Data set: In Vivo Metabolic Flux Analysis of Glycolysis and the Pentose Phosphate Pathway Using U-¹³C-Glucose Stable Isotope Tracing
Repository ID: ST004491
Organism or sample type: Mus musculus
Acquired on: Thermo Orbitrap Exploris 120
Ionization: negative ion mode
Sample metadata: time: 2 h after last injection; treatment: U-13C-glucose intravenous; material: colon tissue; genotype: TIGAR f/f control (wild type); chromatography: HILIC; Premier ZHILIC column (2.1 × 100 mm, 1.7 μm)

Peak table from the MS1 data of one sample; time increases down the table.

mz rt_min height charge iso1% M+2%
838.560 0.40 1.0e6 - - -
345.244 0.40 7.9e5 - - -
437.267 0.40 7.3e5 - - -
435.288 0.40 2.0e6 1 40 -
388.253 0.40 1.5e6 - - -
738.508 0.40 1.0e6 - - -
434.237 0.40 8.4e5 - - -
275.202 0.40 6.1e5 - - -
307.192 0.41 1.5e6 - - -
764.523 0.41 1.1e6 - - -
410.237 0.41 1.1e6 - - -
283.110 0.41 8.9e5 - - -
557.457 0.41 8.3e5 - - -
362.237 0.41 1.4e6 - - -
815.564 0.41 8.9e5 - - -
342.247 0.41 8.4e5 - - -
323.259 0.41 6.7e5 - - -
451.283 0.41 6.3e5 - - -
208.027 0.41 5.7e5 - - -
762.529 0.41 4.9e5 - - -
358.242 0.41 3.4e5 - - -
249.186 0.42 1.7e6 - - -
437.304 0.42 1.1e6 - - -
386.237 0.42 9.2e5 - - -
239.202 0.42 8.3e5 - - -
307.228 0.42 5.2e5 - - -
234.983 0.42 4.8e5 - - -
358.283 0.42 3.8e5 - - -
343.228 0.42 1.3e6 - - -
144.046 0.42 1.3e6 - - -
135.045 0.42 5.4e5 - - -
285.244 0.42 4.5e5 - - -
181.016 0.42 3.0e5 - - -
255.225 0.43 1.3e6 - - -
377.070 0.43 8.7e5 - - -
114.949 0.43 5.0e5 - - -
337.237 0.43 4.8e5 - - -
134.047 0.43 4.1e5 - - -
433.332 0.43 3.2e5 - - -
160.935 0.43 3.2e5 - - -
